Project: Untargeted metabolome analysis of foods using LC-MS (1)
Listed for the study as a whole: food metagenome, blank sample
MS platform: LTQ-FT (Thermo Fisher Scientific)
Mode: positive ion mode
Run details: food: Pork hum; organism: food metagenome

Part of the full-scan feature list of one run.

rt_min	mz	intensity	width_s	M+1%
48.88	1445.650	3.5e5	33	12
48.88	1157.223	2.6e5	24	-
48.91	1156.622	4.5e5	35	70
48.91	1445.775	4.5e5	30	-
48.91	1285.357	4.0e5	31	-
48.91	1156.422	2.4e5	21	-
48.94	1051.839	4.7e5	37	-
48.94	1285.470	2.4e5	30	-
48.94	1051.384	2.3e5	24	40
48.97	1051.566	4.8e5	34	-
48.97	1445.525	3.8e5	31	-
48.97	964.185	3.1e5	28	-
48.97	643.382	2.9e5	14	42
49.00	975.518	5.4e5	14	47
49.00	1311.626	5.0e5	13	69
49.03	656.315	4.9e5	16	64
49.21	1192.808	3.3e5	13	29
49.21	1192.557	2.6e5	13	152
49.21	1193.309	2.3e5	15	-
49.48	519.112	7.2e6	19	21
49.48	1037.222	4.9e5	14	50
49.99	975.518	2.6e5	14	55
49.99	1353.635	2.2e5	16	75
50.02	1054.123	3.2e5	14	114
50.02	703.083	2.7e5	14	114
50.26	519.113	4.4e5	18	22
50.55	1346.949	2.2e5	17	38
50.58	1347.150	2.5e5	19	12
50.58	1347.350	2.1e5	19	-
50.61	1251.641	2.5e5	17	73
50.70	776.927	2.1e5	15	81
51.15	1149.572	2.8e5	15	62
51.15	813.464	2.3e5	15	45
51.31	726.402	2.5e5	15	68
52.20	975.516	1.2e6	16	48
52.20	677.319	9.5e5	16	68
52.20	1353.634	5.3e5	16	80
52.61	850.990	3.9e5	16	89
52.82	975.517	5.4e5	16	52
52.89	959.522	2.5e5	18	44
53.45	975.517	4.2e5	17	44
53.48	932.197	3.6e5	15	180
53.54	475.123	7.5e5	15	19
53.57	1091.564	7.3e5	15	55
54.36	959.521	3.9e5	14	48
54.60	596.293	2.6e5	17	63
54.63	813.463	4.2e5	19	45
54.67	1191.581	3.3e5	17	65
54.73	1075.570	3.0e5	15	59
54.92	1107.559	5.3e5	15	56
54.92	975.517	2.6e5	15	55
55.11	959.517	2.3e6	15	44
55.33	1107.559	5.5e5	17	53
55.33	975.516	5.1e5	17	45
55.33	1395.643	3.0e5	15	78
55.86	1033.522	2.1e5	17	53
55.96	727.326	6.0e5	13	70
56.13	255.065	2.4e5	13	16
56.32	929.511	3.6e5	18	46
56.39	975.515	1.4e6	20	47
56.39	698.324	9.5e5	20	68
56.39	1395.643	6.0e5	14	87
56.39	1396.146	3.0e5	14	172
56.46	1107.518	2.2e5	18	66
56.56	959.522	3.7e5	20	45
56.89	957.506	2.2e5	16	49
56.93	975.515	7.2e5	16	47
57.12	813.463	2.1e5	18	40
57.16	959.521	3.9e5	17	46
57.19	690.328	2.2e5	19	73
57.88	957.501	2.4e6	17	46
57.91	1437.657	2.2e5	15	75
58.16	945.506	2.3e5	19	52
58.25	959.521	3.0e5	34	52
58.72	1059.536	6.5e5	18	52
59.21	1233.591	3.7e5	14	66
59.21	617.298	3.6e5	18	58
59.25	813.462	7.5e5	18	43
59.31	927.494	5.5e5	17	47
59.62	973.500	2.8e5	15	51
59.88	719.330	1.4e6	22	70
59.91	975.514	3.0e6	20	49
59.91	1107.558	9.4e5	20	58
59.91	1437.548	2.3e5	15	99
59.94	1437.653	1.8e6	16	96
59.94	1438.156	1.2e6	16	136
59.94	727.844	2.7e5	24	38
60.74	1421.656	2.8e5	25	-
60.77	711.332	5.3e5	21	73
60.80	959.519	1.3e6	20	47
60.80	1091.563	3.5e5	20	60
60.86	1422.659	2.7e5	23	40
61.31	1045.521	2.4e5	17	55
61.58	661.487	8.1e5	15	34
61.61	348.274	2.5e5	29	17
61.75	957.505	5.0e5	15	53
62.08	929.510	3.7e5	16	51
62.46	1029.521	3.6e6	16	45
62.60	973.502	2.5e5	16	51
62.93	271.060	4.9e5	19	13
63.12	1275.600	1.1e6	24	81
63.12	1276.104	6.6e5	20	132
63.12	1275.519	2.6e5	14	90
63.17	813.461	1.8e6	20	39
63.17	945.505	6.0e5	20	49
63.17	638.304	5.1e5	20	69
63.76	957.503	5.0e5	17	49
63.85	941.509	6.2e5	17	47
63.97	999.515	1.0e6	13	48
64.10	783.455	4.6e5	20	45
64.14	1245.596	6.1e5	16	72
64.20	959.518	1.9e7	19	52
65.03	605.441	2.7e5	9	-
65.06	913.516	1.1e6	19	-
65.09	1057.561	4.4e5	22	59
65.12	781.473	1.3e6	18	38
65.12	635.416	9.0e5	22	30
65.15	914.521	4.6e5	20	31
65.15	605.442	2.9e5	15	34
65.18	617.406	5.3e5	24	33
65.30	930.518	2.7e5	23	-
65.39	929.514	5.2e5	23	-
65.63	943.523	6.4e7	26	52
65.66	797.471	1.2e6	19	42
65.66	943.565	5.7e5	23	50
65.68	1089.590	2.6e5	19	64
65.71	943.484	2.7e6	30	58
66.19	1013.530	9.2e5	17	48
66.85	377.199	2.3e5	24	17
67.06	957.500	2.5e6	14	42
67.24	1029.526	3.8e5	15	52
67.65	635.416	9.6e5	21	33
67.65	895.509	3.9e5	23	43
67.68	913.514	4.1e7	23	52
67.68	617.406	7.3e5	23	33
67.68	599.396	2.8e5	19	41
67.68	737.486	2.7e5	23	45
67.71	767.459	1.8e6	19	41
67.71	913.475	1.3e6	23	60
67.71	605.443	3.2e5	21	35
67.74	781.476	5.5e5	21	43
67.92	911.504	2.1e5	15	51
68.23	1029.529	2.1e5	18	52
68.44	583.256	7.6e5	16	32
68.47	941.422	2.2e5	16	48
68.50	941.508	2.0e7	18	53
68.62	1085.556	1.0e6	15	57
68.70	797.466	2.0e7	19	46
68.72	797.437	5.6e5	18	51
69.72	1070.063	2.2e5	12	27
70.21	1069.553	1.3e7	19	59
70.30	767.456	3.5e6	22	34
70.75	765.443	2.2e5	18	46
70.79	911.497	8.0e6	16	43
70.84	583.255	7.8e5	18	28
71.67	795.448	1.9e6	17	33
72.13	1039.542	4.1e6	20	56
72.13	1040.051	7.9e5	16	28
72.16	500.239	3.1e5	27	29
72.25	583.255	7.8e5	19	26
73.19	253.086	5.6e6	25	13
73.19	505.164	1.7e6	20	35
73.19	254.088	3.5e5	28	15
73.41	765.441	2.9e5	18	45
74.02	923.495	1.4e6	18	44
74.69	457.399	1.4e6	27	25
74.71	971.517	1.2e6	17	42
75.46	893.487	4.6e5	19	44
75.52	500.277	3.1e5	20	23
75.55	476.277	2.1e5	18	24
77.22	583.254	2.5e5	17	33
77.34	941.509	2.8e5	21	47
78.06	315.253	7.1e5	19	15
78.72	400.341	1.4e6	27	20
79.12	502.292	1.1e6	18	25
79.24	478.292	1.0e6	21	21
79.80	526.292	3.1e5	19	27
80.06	426.357	1.8e6	26	21
80.31	1003.579	7.6e5	17	53
80.34	502.292	7.2e6	17	20
80.55	518.324	2.5e5	32	23
80.72	478.292	4.6e6	21	17
80.75	955.578	6.7e5	18	47
81.34	528.308	2.3e5	20	29
81.83	485.431	2.2e5	33	28
82.65	528.307	1.1e6	20	24
83.21	633.529	2.4e5	15	-
83.27	317.268	3.6e5	21	17
84.46	504.308	3.9e5	21	25
84.97	428.372	2.1e6	27	21
85.16	504.308	2.3e5	26	26
85.68	454.292	1.3e6	24	18
85.71	454.388	1.1e6	28	23
86.23	520.339	1.1e6	44	-
86.28	480.308	2.9e5	25	23
86.37	521.343	2.7e5	44	12
86.92	544.339	8.9e5	48	26
87.52	557.455	1.4e6	32	37
87.52	279.232	4.3e5	40	19
88.28	480.308	1.3e6	28	19
88.49	557.457	2.6e5	16	36
88.55	530.324	1.0e6	22	25
88.91	520.338	6.1e6	46	21
88.94	520.329	2.3e5	32	26
88.96	1039.672	8.6e5	44	53
90.40	875.586	1.8e6	24	40
90.40	438.290	2.5e5	23	-
90.40	1312.881	2.2e5	29	74
90.43	438.297	9.0e6	35	16
90.83	456.404	4.5e5	30	28
91.26	482.420	2.1e5	31	28
92.13	440.313	7.6e5	47	20
93.48	464.312	4.4e6	43	17
93.61	927.619	7.4e5	45	50
96.14	466.329	4.8e5	71	-
100.14	700.535	5.0e5	41	36
100.17	705.491	2.1e5	44	40
100.23	438.298	2.4e5	51	-
101.50	911.808	2.9e5	10	64
102.35	887.806	1.1e6	12	69
102.35	937.863	2.7e5	18	66
102.60	682.525	3.9e5	34	38
102.66	687.481	3.4e5	36	39
102.75	696.540	7.2e5	33	36
102.80	712.536	2.7e5	29	37
103.32	651.574	5.1e5	14	36
103.32	963.861	3.4e5	15	68
103.49	694.524	8.6e5	26	35
103.54	685.466	2.3e5	28	37
104.51	886.611	2.4e5	14	41
104.65	694.526	2.2e5	28	39
104.82	698.556	4.5e5	22	38
104.87	689.497	4.3e5	17	40
104.90	684.541	7.5e5	17	38
104.92	696.541	5.1e5	27	-
104.97	282.279	9.0e5	10	13
104.97	613.483	5.2e5	9	36
104.97	594.564	4.8e5	9	37
104.97	687.481	2.8e5	14	-
104.97	682.526	2.8e5	14	39
104.97	671.487	2.5e5	9	39
